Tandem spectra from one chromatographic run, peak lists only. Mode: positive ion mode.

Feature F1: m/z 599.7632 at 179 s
strong (>30%): 136.0737 348.1275
medium (5-30%): 88.9762 101.0676 116.0692 120.0781 129.0622 141.0962 147.1166 156.1009 171.1099 176.0453 191.2407 202.0781 205.0960 215.1372 235.1467 244.0880 258.1423 283.1366 287.1344 302.1380 320.1209 326.2076 366.1288 367.6849 388.2115 411.6759 451.1675 453.1577 486.5857 509.7128 511.2623 532.8032 553.2444 590.7482

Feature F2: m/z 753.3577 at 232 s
strong (>30%): 229.1550 230.1548 401.1712
medium (5-30%): 86.0954 86.1083 132.0810 148.1165 150.0558 187.0768 187.1095 199.1864 200.1402 213.1578 215.1419 231.0945 236.1167 245.0704 287.1512 288.1289 302.2192 328.2393 346.1583 351.2014 360.1349 373.1406 401.2265 446.5299 495.7180 500.2455 526.2222 544.3128 548.2155 613.2089 660.3298 732.8201 750.2883

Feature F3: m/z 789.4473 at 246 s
strong (>30%): 472.2764 789.4506
medium (5-30%): 101.0722 116.0718 131.0434 187.1451 231.1334 279.1350 315.1900 318.1803 329.2302 348.1827 388.1446 417.2401 440.6515 473.2838 499.2558 541.2373 551.3401 560.2346 567.3409 577.2034 579.7661 597.3411 599.3618 615.3502 619.3503 625.0645 626.3524 658.7194 686.4155 707.6403 714.4169 781.9064 786.4153 787.4606

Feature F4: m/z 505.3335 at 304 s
strong (>30%): 505.3321
medium (5-30%): 86.1010 106.0702 131.1164 132.0034 137.0595 143.8582 169.1020 172.0435 183.1876 199.1445 205.0819 237.1504 251.0441 256.9843 258.1808 262.1566 283.1234 295.2415 306.2553 317.1805 319.2029 322.1099 336.1413 337.1935 348.1535 357.2137 363.0873 407.2234 408.1586 414.1563 425.7455 442.6907 456.1707 487.3141 497.2243

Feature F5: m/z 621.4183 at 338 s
strong (>30%): 621.4178
medium (5-30%): 49.0383 113.0671 115.0794 198.1192 213.1304 247.1445 252.9692 312.1910 321.2045 352.9064 354.2184 361.0300 362.1564 402.9427 425.1841 429.1447 437.3370 459.0039 470.2558 478.2949 480.2010 493.0888 498.2136 501.9789 506.0400 508.1752 514.2924 522.3526 528.2846 558.0104 559.0675 560.3279 578.2415 599.3125 619.3372

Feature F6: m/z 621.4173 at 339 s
strong (>30%): 621.4148
medium (5-30%): 110.0729 128.0683 171.1088 216.1259 217.9955 237.1504 242.2810 272.1768 277.1050 292.1415 311.2082 318.3216 336.1414 340.0120 343.8901 350.1371 351.1942 401.0175 407.2837 415.0105 415.2575 417.7281 428.9263 469.2173 480.2095 484.2823 501.0482 513.3504 515.3160 516.1873 526.7047 536.3702 545.5059 565.2935 579.0541

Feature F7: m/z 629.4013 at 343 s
strong (>30%): 629.4006
medium (5-30%): 110.0750 115.0840 129.1052 132.9277 142.9370 143.9798 166.0859 175.1471 177.0861 183.1526 209.1183 228.9991 262.1147 276.1824 287.1749 309.1739 328.1530 370.2050 385.1822 390.2235 396.7257 399.2360 412.9619 463.9614 479.5560 500.1852 520.0195 563.5741 567.8719 569.0568 570.1812 600.8282 604.3563 610.1856 612.0874

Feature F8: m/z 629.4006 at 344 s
strong (>30%): 629.4039
medium (5-30%): 100.8860 101.0737 110.0689 121.0605 124.9206 127.0873 132.9302 174.1543 191.0239 199.1279 219.1742 229.1559 255.1492 287.0877 315.1238 361.0604 365.1260 367.1902 392.1899 409.3406 413.2661 425.2540 435.1492 445.2882 452.1350 467.1445 509.2381 516.8067 527.1889 539.2657 575.5441 584.8186 587.2860 594.2933 627.2747

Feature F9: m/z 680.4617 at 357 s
strong (>30%): 343.1465 680.4656
medium (5-30%): 136.9342 167.0947 185.1222 194.9620 199.1056 218.0634 228.9756 242.0711 254.1502 281.0240 319.9628 333.1202 353.1048 359.0615 366.1628 389.0904 395.2274 403.1907 410.8441 413.2596 424.8896 449.2868 498.8979 502.8039 529.2224 544.9731 569.2289 597.3119 599.1741 662.1445 663.3471 664.4022 664.7302 667.5212

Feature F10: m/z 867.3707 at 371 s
strong (>30%): 453.1657
medium (5-30%): 437.1899 454.1684 455.1667

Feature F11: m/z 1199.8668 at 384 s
strong (>30%): 415.2815 807.5727 808.5735
medium (5-30%): 416.2855 417.2930 433.2952 516.3069 809.5790
weak (<5%): 434.3022 810.5862

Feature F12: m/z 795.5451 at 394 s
strong (>30%): 795.5401
medium (5-30%): 104.1063 136.9318 162.0531 166.0607 181.9497 203.0066 217.1308 247.1698 292.3153 309.1256 332.3441 359.1707 363.2850 382.2236 391.0927 428.7376 438.2942 485.3467 508.8168 536.4861 581.1616 587.0710 595.1566 599.1642 606.5439 617.3771 618.3851 627.1208 651.1683 653.2433 695.4800 696.0201 699.2912 703.3500 741.2895

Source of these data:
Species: Mus musculus
Acquired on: maXis
Study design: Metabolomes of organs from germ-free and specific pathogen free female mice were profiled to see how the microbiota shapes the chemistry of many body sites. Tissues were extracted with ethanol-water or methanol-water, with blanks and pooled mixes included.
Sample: genotype: specific pathogen free; method: extraction methanol-water (1:1); C18 positive ESI; health: healthy; extract: methanol-water (1:1); sex: female
Title: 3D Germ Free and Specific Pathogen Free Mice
